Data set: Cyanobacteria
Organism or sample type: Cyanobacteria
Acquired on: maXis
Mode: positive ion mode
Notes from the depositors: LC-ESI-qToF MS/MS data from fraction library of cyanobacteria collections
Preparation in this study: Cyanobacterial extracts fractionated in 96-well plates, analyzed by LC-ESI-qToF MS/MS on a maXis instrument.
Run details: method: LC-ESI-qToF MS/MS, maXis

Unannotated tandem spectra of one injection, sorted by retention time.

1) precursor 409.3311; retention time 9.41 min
# Ion m/z	intensity
409.3289	100
407.3132	14
406.3167	3
406.8207	3
223.0450	2
375.3905	1
259.0698	1
231.7424	1
259.1755	1
323.7308	1

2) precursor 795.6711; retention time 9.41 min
# Ion m/z	intensity
409.3278	100
407.3133	54
410.3322	26
408.3163	25
411.3354	6
406.3153	4
380.3660	3
311.1673	3
207.0618	3
250.1051	3

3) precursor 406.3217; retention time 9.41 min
# Ion m/z	intensity
406.3204	100
151.1456	19
151.8315	18
261.1595	17
278.2956	16
387.2128	16
258.1640	16
131.0006	16
135.1170	16
336.9922	16

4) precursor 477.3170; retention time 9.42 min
# Ion m/z	intensity
409.3293	100
410.3330	34
407.3109	21
439.3169	15
345.1004	11
474.8063	11
167.0480	10
475.3163	10
411.3307	9
472.9692	9

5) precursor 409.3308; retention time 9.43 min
# Ion m/z	intensity
409.3284	100
407.3144	63
406.8194	3
326.2022	2
357.3337	2
406.3295	2
153.0476	2
247.1420	2
113.0919	2
211.2060	2

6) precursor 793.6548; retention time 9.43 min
# Ion m/z	intensity
407.3132	100
409.3279	41
408.3150	35
410.3304	6
203.0825	4
411.3360	4
589.2629	3
155.9594	3
437.1785	3
520.1129	3

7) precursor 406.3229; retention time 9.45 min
# Ion m/z	intensity
404.3546	100
293.0312	71
372.2304	71
179.1798	66
381.1769	59
365.2631	56
403.2842	55
406.3289	55
347.3402	54
284.2600	52

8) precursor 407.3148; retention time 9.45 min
# Ion m/z	intensity
407.3138	100
405.1734	5
405.3499	5
170.0104	4
238.9479	4
215.0446	4
215.0708	4
362.9089	4
359.2890	4
237.9432	3

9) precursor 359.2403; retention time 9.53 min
# Ion m/z	intensity
359.2420	100
226.9494	14
158.9629	9
122.0690	8
288.9133	8
91.0535	6
157.1052	5
331.7007	5
305.1962	5
159.9596	4

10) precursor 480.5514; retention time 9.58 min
# Ion m/z	intensity
480.5509	100
478.5183	15
376.3627	14
404.2167	14
77.0883	13
447.3418	13
159.1198	12
286.1966	12
409.3911	11
340.3544	11

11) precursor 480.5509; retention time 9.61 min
# Ion m/z	intensity
480.5492	100
449.8249	11
429.3701	11
226.1381	10
194.1579	10
310.2131	9
238.0844	8
265.1725	8
301.1968	8
409.3208	8

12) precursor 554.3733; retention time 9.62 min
# Ion m/z	intensity
554.3705	100
543.3821	20
551.8962	15
552.3961	10
552.3246	9
199.0388	8
158.9634	8
276.1516	7
113.0649	7
164.9059	7

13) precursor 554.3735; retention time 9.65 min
# Ion m/z	intensity
554.3712	100
352.8976	12
483.7255	10
254.1345	9
551.6315	9
551.8727	8
166.0862	8
361.4093	8
354.1361	8
388.1220	8

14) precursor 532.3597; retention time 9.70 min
# Ion m/z	intensity
532.3612	100
530.5186	19
199.1733	11
530.3720	10
468.8094	10
144.0728	10
403.2606	9
215.0212	9
210.1114	8
348.8147	8

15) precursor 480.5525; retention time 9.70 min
# Ion m/z	intensity
480.5492	100
367.3179	36
368.3225	13
195.0851	9
461.3795	9
441.3127	9
183.9429	8
280.1544	8
233.2292	8
300.3335	8

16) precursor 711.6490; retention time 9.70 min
# Ion m/z	intensity
367.3175	100
368.3242	33
369.3273	17
226.9516	7
207.1847	6
357.1760	6
218.1994	6
641.4332	6
370.2749	5
144.0872	5

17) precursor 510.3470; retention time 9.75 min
# Ion m/z	intensity
508.5767	100
510.3441	68
217.1222	14
470.2379	13
204.9508	11
270.3154	11
332.2884	11
469.3018	10
166.0889	10
369.1850	10

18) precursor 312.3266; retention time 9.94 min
# Ion m/z	intensity
312.3247	100
251.1947	10
174.9424	8
268.2959	7
101.0949	7
264.2849	7
310.1246	6
162.1008	6
275.2750	6
280.2573	6

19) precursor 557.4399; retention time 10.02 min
# Ion m/z	intensity
557.4373	100
220.9358	9
555.4278	6
554.8922	5
352.8961	5
331.1994	5
288.9271	5
120.9977	5
489.7482	4
368.3349	4

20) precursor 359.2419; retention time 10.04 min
# Ion m/z	intensity
359.2395	100
158.9621	14
357.2229	10
345.8654	8
226.9495	8
223.1069	8
185.8859	7
357.1525	7
220.9331	7
357.2493	6

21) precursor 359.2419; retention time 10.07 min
# Ion m/z	intensity
359.2392	100
226.9438	11
246.2733	11
351.0898	10
242.1800	10
223.0835	9
339.3380	9
297.1927	8
144.9247	8
109.0130	8

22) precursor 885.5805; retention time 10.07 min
# Ion m/z	intensity
495.3007	100
494.5654	92
413.2672	69
496.3018	62
495.5668	33
226.9565	17
360.3351	15
414.2684	12
497.3062	11
496.5801	11

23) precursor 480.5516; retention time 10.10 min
# Ion m/z	intensity
480.5507	100
394.2622	20
183.9992	9
396.2654	8
173.0186	8
468.8922	8
162.0028	7
189.0202	7
141.1142	7
133.0820	6

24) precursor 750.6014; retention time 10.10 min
# Ion m/z	intensity
413.2672	100
414.2686	27
301.1407	14
410.4786	12
415.3548	10
302.1545	9
526.4703	8
320.8226	7
388.9854	7
323.0474	6

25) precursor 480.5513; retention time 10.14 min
# Ion m/z	intensity
480.5510	100
394.2646	23
256.2968	6
442.2549	6
396.2534	5
478.5046	5
174.0071	5
186.0388	5
186.0195	4
172.0070	4

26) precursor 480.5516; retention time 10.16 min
# Ion m/z	intensity
480.5503	100
394.2595	12
396.2606	12
414.2675	7
228.2699	6
307.2057	6
133.9074	6
284.2841	6
184.0037	6
226.0753	6

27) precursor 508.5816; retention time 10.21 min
# Ion m/z	intensity
508.5794	100
413.2651	7
360.3270	6
306.9103	5
506.3456	5
256.2692	5
340.3546	5
465.0640	5
150.1123	5
165.0234	5

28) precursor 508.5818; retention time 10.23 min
# Ion m/z	intensity
508.5798	100
505.3460	11
256.2611	8
226.9513	7
252.0221	7
284.2869	7
289.9290	7
506.3987	7
240.2632	6
376.4549	6

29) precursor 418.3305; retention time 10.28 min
# Ion m/z	intensity
418.3289	100
338.3411	21
339.3402	10
416.2525	10
394.3047	10
416.4376	8
374.3495	7
265.9931	7
303.3452	6
357.8156	6

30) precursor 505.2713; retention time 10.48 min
# Ion m/z	intensity
505.2667	100
503.2725	98
423.3397	40
503.4014	29
502.3807	28
252.8764	24
502.5055	21
225.1480	20
321.8563	20
392.3438	19

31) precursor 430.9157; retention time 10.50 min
# Ion m/z	intensity
429.3721	100
226.9509	94
158.9634	14
294.9334	7
147.1152	6
412.3540	5
133.1089	4
428.3364	4
233.2285	4
105.0449	4

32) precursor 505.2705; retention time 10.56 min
# Ion m/z	intensity
184.8907	100
320.8645	82
503.2656	60
425.3256	45
502.3357	43
502.3862	42
254.2868	40
252.8795	36
438.2454	36
461.9574	36

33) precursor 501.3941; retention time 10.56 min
# Ion m/z	intensity
226.9533	100
227.9549	28
158.9622	22
501.3885	17
362.9260	16
184.8865	15
498.8922	10
458.3752	10
499.2924	9
372.2965	9

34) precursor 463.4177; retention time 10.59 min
# Ion m/z	intensity
226.9503	100
463.4130	76
158.9668	72
242.2816	65
461.4025	39
270.3196	27
160.9706	27
167.0702	26
214.2511	25
228.9635	24

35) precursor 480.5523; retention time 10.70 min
# Ion m/z	intensity
480.5484	100
257.3130	2
68.0600	2
436.7034	2
226.9401	2
478.7156	2
254.2889	2
221.2257	2
349.9857	2
462.3364	2

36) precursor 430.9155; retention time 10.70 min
# Ion m/z	intensity
226.9513	100
158.9626	26
429.3693	20
294.9417	11
320.8568	9
429.3138	9
227.9516	8
184.8884	7
428.3298	7
90.9729	7

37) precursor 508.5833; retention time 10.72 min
# Ion m/z	intensity
508.5782	100
226.9509	9
506.5631	6
184.8859	4
441.2938	4
375.8872	3
506.2799	3
405.3371	3
258.9795	3
306.8930	3

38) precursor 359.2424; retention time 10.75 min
# Ion m/z	intensity
359.2398	100
226.9505	16
357.2363	8
158.9627	7
357.2639	4
355.4022	3
246.8510	3
301.1510	3
159.0993	3
342.6856	3

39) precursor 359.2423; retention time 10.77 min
# Ion m/z	intensity
359.2408	100
226.9531	11
138.9238	7
225.0441	5
226.1561	4
226.7881	4
294.9532	4
234.9012	4
237.8910	4
288.9171	4

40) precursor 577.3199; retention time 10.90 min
# Ion m/z	intensity
577.3162	100
535.2720	44
536.2745	21
507.2711	16
226.9504	10
534.2798	8
435.2494	8
506.2319	8
508.2830	7
252.1236	7

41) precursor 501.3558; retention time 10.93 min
# Ion m/z	intensity
226.9512	100
501.3509	44
362.9245	28
158.9635	22
320.8652	17
499.2720	15
499.3601	11
269.7169	9
162.0938	8
411.0203	8

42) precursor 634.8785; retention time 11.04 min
# Ion m/z	intensity
226.9516	100
362.9279	98
430.9171	62
158.9641	53
363.9312	20
498.8983	14
549.2400	14
631.4340	13
549.2733	12
175.0301	12

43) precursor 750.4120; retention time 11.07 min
# Ion m/z	intensity
709.3823	100
710.3845	63
711.3845	33
494.5633	19
712.3829	17
226.9515	15
362.9297	13
464.8575	10
713.3854	10
712.0428	9

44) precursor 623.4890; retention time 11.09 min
# Ion m/z	intensity
623.4850	100
565.4429	33
566.4489	17
311.2947	10
621.5061	10
340.3542	9
216.9195	7
522.6449	7
621.4432	6
217.0814	6

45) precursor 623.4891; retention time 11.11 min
# Ion m/z	intensity
623.4871	100
565.4432	14
566.4500	9
621.5090	6
342.2209	3
344.2230	3
352.8008	3
567.4506	2
226.9516	2
315.2097	2

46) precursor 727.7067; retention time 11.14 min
# Ion m/z	intensity
388.3570	100
389.3545	40
366.3746	17
362.3393	13
685.4340	10
252.8752	8
320.8625	7
158.9652	6
363.3371	6
725.5168	6

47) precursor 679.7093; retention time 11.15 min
# Ion m/z	intensity
340.3563	100
341.3604	30
677.4652	9
342.3696	9
457.0477	9
200.9504	8
362.9309	7
278.1700	7
466.5556	7
539.6177	7

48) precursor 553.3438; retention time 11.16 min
# Ion m/z	intensity
497.2800	100
498.2818	38
441.2153	12
550.6241	7
551.6302	6
499.2846	6
515.2818	5
553.3446	5
442.2193	4
551.3489	4

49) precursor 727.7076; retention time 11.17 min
# Ion m/z	intensity
388.3551	100
366.3720	62
685.4412	42
389.3580	33
226.9505	24
320.8567	21
362.9312	17
367.3706	17
184.1755	16
520.3915	12

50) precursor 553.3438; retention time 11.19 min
# Ion m/z	intensity
497.2777	100
498.2806	51
499.2832	10
441.2140	10
550.6041	6
551.5762	5
443.2156	4
117.9584	3
282.3163	3
549.8381	3

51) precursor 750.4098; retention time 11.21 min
# Ion m/z	intensity
709.3763	100
711.3761	46
710.3764	39
712.3767	18
713.3773	5
693.3394	5
653.3070	3
695.3461	3
694.3655	2
388.3499	2

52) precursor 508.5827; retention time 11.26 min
# Ion m/z	intensity
508.5804	100
506.5169	2
467.3332	2
226.9517	2
256.2643	2
270.3222	2
506.5657	2
246.9674	2
228.2321	2
215.7839	2

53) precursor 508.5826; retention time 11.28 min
# Ion m/z	intensity
508.5809	100
506.3757	3
372.1654	3
506.5788	3
306.8958	3
465.5271	3
308.8960	3
456.1785	2
505.5374	2
317.3307	2

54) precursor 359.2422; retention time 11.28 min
# Ion m/z	intensity
359.2398	100
158.9649	12
226.9497	9
220.9629	5
355.2114	5
357.2447	5
190.8975	5
333.2644	5
125.0443	4
90.9774	4

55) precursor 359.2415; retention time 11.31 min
# Ion m/z	intensity
359.2397	100
226.9476	26
158.9629	12
280.0693	7
164.9199	6
345.2531	6
357.2417	5
341.0794	5
356.2790	5
357.1850	4

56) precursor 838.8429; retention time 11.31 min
# Ion m/z	intensity
226.9475	100
702.8533	22
158.9611	20
566.8900	18
430.9089	18
498.9039	14
362.9252	10
704.8775	10
424.3460	10
634.8814	10

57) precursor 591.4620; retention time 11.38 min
# Ion m/z	intensity
589.7252	100
589.6754	75
207.2026	70
321.0257	61
457.0420	55
389.0334	44
527.6797	42
589.8319	42
497.5183	41
176.1987	40

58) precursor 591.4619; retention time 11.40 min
# Ion m/z	intensity
227.0582	100
589.6780	95
589.8392	53
589.7785	46
521.6910	40
319.3921	39
497.5091	35
588.8414	35
427.6942	33
207.2039	31

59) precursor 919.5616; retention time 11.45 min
# Ion m/z	intensity
477.4949	100
563.5352	87
506.5107	72
578.5696	69
536.4954	62
491.4717	61
535.5245	53
622.5732	51
518.4854	50
651.5938	47

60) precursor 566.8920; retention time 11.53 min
# Ion m/z	intensity
363.1019	100
227.0612	79
159.0402	42
431.1227	35
295.0809	29
364.1003	15
522.8054	9
566.8894	7
564.8720	7
563.6917	7

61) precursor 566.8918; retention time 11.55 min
# Ion m/z	intensity
227.0594	100
363.1014	87
431.1223	67
295.0797	34
159.0417	23
364.1069	15
566.8862	11
499.1395	9
524.7811	8
522.8112	7

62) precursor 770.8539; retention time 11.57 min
# Ion m/z	intensity
227.0603	100
363.1012	53
431.1198	49
499.1413	47
159.0409	30
635.1904	28
567.1650	21
473.2921	14
704.2064	10
227.1614	10

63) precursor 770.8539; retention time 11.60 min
# Ion m/z	intensity
227.0611	100
431.1214	74
499.1406	60
567.1631	55
363.1012	47
159.0394	29
635.1837	25
703.2137	15
500.1470	15
636.1891	13

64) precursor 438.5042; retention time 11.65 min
# Ion m/z	intensity
429.5078	100
369.4358	82
159.0382	79
323.0208	77
227.0810	75
351.3754	75
269.2423	72
372.3458	67
411.4002	67
123.1376	66

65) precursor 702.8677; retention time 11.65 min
# Ion m/z	intensity
431.1213	100
227.0585	87
567.1602	41
363.1026	31
499.1417	31
159.0387	30
699.8290	28
699.9081	20
263.2879	18
700.7879	17

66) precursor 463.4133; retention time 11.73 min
# Ion m/z	intensity
159.0434	100
133.0496	66
227.0565	66
257.0710	58
380.9807	58
328.0311	56
227.1434	55
228.0631	55
363.0919	55
91.0176	52

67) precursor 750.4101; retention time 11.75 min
# Ion m/z	intensity
709.7200	100
711.7230	58
710.7277	49
712.7315	18
227.0623	15
713.7343	12
747.9202	9
159.0414	7
573.5569	7
305.3189	6

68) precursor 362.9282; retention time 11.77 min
# Ion m/z	intensity
227.0619	100
159.0397	85
360.4161	17
160.0443	8
361.3731	7
91.0234	6
103.0630	5
307.0504	5
196.1988	4
320.0827	4

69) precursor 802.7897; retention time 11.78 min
# Ion m/z	intensity
227.0599	100
363.1019	23
431.1189	19
159.0393	16
567.1631	16
636.1730	13
531.0966	13
245.1985	12
662.2032	11
753.6487	11

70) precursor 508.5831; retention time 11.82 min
# Ion m/z	intensity
227.0600	100
506.8105	99
307.0423	46
439.3782	46
490.0402	40
504.7456	40
230.1875	37
344.1108	36
506.6795	35
456.4767	34

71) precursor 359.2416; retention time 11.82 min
# Ion m/z	intensity
227.0617	100
159.0419	70
197.1484	24
357.2893	24
80.0891	23
265.2625	22
244.7238	21
319.3926	20
343.1992	19
91.0197	18

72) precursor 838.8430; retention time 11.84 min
# Ion m/z	intensity
227.0609	100
703.2030	66
431.1211	43
363.0995	39
567.1619	20
771.2379	18
499.1420	15
635.1673	14
704.2165	13
706.2056	12

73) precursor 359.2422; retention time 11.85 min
# Ion m/z	intensity
227.0628	100
159.0394	82
357.4089	48
91.0253	36
121.0698	27
289.2801	24
357.3792	23
297.6800	22
316.3079	19
315.3527	18

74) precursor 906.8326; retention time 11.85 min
# Ion m/z	intensity
227.0610	100
905.0096	36
771.2143	34
903.9932	30
363.1006	28
635.1831	26
431.1190	19
567.1629	17
839.2175	16
159.0369	15

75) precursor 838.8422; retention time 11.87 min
# Ion m/z	intensity
227.0595	100
703.2033	31
567.1633	26
363.1000	24
431.1180	24
159.0376	17
295.0823	15
499.1424	10
568.1631	10
771.2266	10

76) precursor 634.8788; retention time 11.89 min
# Ion m/z	intensity
363.1035	100
431.1211	60
159.0411	58
227.0613	58
499.1475	23
299.0584	15
631.7433	13
295.0712	12
229.1557	11
119.0240	11

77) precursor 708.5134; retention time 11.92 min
# Ion m/z	intensity
495.5045	100
663.7748	62
551.5967	55
496.5072	39
665.7933	28
664.7757	28
705.7973	26
704.7886	21
706.8245	20
439.4187	19

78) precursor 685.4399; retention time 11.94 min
# Ion m/z	intensity
249.2669	100

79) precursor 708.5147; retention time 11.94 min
# Ion m/z	intensity
495.5061	100
663.7739	64
551.5956	58
496.5105	35
552.5949	31
439.4140	30
664.7766	25
607.6849	23
665.7734	18
608.6868	11

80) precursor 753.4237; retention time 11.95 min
# Ion m/z	intensity
685.7704	100
711.7211	43
710.7257	42
709.7278	42
686.7712	42
712.7355	19
687.7755	10
695.6970	10
564.0193	9
227.0577	8

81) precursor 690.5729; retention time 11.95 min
# Ion m/z	intensity
687.7752	100
686.7707	50
688.7769	28
249.2654	12
227.0604	3
277.3092	3
685.7657	2

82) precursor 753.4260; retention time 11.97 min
# Ion m/z	intensity
685.6040	100
686.6068	40
709.5541	38
687.6072	21
711.5531	17
710.5566	13
712.5602	9
448.0268	7
227.0077	5
694.5128	5

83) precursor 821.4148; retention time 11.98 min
# Ion m/z	intensity
685.6024	100
686.6066	27
687.6199	14
653.8904	8
488.4778	7
161.1485	7
488.9487	7
127.9992	7
99.0586	7
160.1143	6

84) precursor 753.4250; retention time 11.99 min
# Ion m/z	intensity
685.4385	100
686.4415	51
753.4270	23
709.3813	23
711.3835	20
687.4425	14
710.3897	12
712.3732	9
94.0658	6
226.9471	5

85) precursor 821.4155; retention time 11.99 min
# Ion m/z	intensity
685.4384	100
686.4380	59
687.4492	16
158.9625	9
161.1082	9
121.0786	7
162.1124	6
164.1517	6
145.0090	6
230.1309	5

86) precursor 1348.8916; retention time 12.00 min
# Ion m/z	intensity
685.4367	100
686.4383	72
687.4425	26
1348.8872	21
430.9132	6
685.3366	5
362.9328	5
1112.8309	5
701.9111	4
634.8843	4

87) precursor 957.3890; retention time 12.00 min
# Ion m/z	intensity
226.9524	100
685.4315	74
294.9375	56
158.9648	30
686.4398	21
291.1617	19
583.9101	16
293.1806	15
362.9215	14
957.3936	14

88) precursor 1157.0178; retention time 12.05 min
# Ion m/z	intensity
494.8063	100
495.8029	47
227.0590	29
875.5520	15
499.1411	13
363.1009	10
431.1359	9
567.1676	8
841.2552	8
111.9748	7

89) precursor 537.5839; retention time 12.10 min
# Ion m/z	intensity
535.7297	100
227.0613	9
254.2632	9
407.0261	7
239.2387	7
495.7510	6
133.0472	6
269.0898	6
245.9579	5
400.3463	5

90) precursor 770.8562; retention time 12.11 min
# Ion m/z	intensity
227.0586	100
159.0429	51
499.1445	46
567.1543	38
363.1024	36
635.1874	27
431.1238	26
703.2017	18
108.1329	15
416.1494	12

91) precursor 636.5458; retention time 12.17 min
# Ion m/z	intensity
634.8417	100
227.0600	64
431.1259	54
159.0398	27
363.0980	26
499.1389	22
616.8268	15
228.0646	11
154.1242	11
160.0466	10

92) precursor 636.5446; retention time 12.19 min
# Ion m/z	intensity
634.8453	100
227.0600	47
505.6502	47
363.0986	31
159.0410	25
431.1205	22
499.1418	19
616.8169	18
634.7452	8
262.2617	7

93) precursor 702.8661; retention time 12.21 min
# Ion m/z	intensity
227.0612	100
431.1210	86
159.0394	67
363.1010	31
499.1419	30
567.1655	19
500.1411	17
634.8415	15
495.5053	13
657.9059	10

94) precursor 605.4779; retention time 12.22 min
# Ion m/z	intensity
603.7054	100
159.0344	40
542.1406	24
431.1504	24
363.0915	23
216.1950	21
320.3993	21
431.1214	21
284.1692	20
106.1291	20

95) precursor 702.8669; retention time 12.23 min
# Ion m/z	intensity
227.0615	100
431.1218	88
159.0422	39
363.1013	35
499.1345	18
567.1592	18
634.8453	13
663.7592	11
259.9963	9
661.0301	9

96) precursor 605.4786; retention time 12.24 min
# Ion m/z	intensity
603.7020	100
508.7911	28
215.2058	22
603.7613	21
267.1164	19
122.1146	18
159.0383	18
571.1422	18
207.1960	17
235.2373	16

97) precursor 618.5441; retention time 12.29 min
# Ion m/z	intensity
616.8115	100
227.0544	80
176.2039	64
615.7885	58
616.9016	56
134.0896	53
476.8681	49
207.1960	48
615.1939	44
222.2821	42

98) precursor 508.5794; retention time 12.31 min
# Ion m/z	intensity
506.7710	100
506.8065	92
260.2537	58
395.3395	57
370.2894	56
197.0083	55
465.7997	54
385.3806	52
466.7325	51
318.9439	50

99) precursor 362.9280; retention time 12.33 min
# Ion m/z	intensity
227.0611	100
159.0402	72
360.4165	15
253.0016	5
331.2010	5
361.3268	5
228.0646	4
235.2404	4
229.0607	4
160.0424	4

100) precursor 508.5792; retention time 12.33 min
# Ion m/z	intensity
506.7800	100
466.7213	71
489.7351	57
506.4294	57
469.5667	56
133.0519	53
442.4846	51
309.0665	49
102.1374	48
329.4064	47
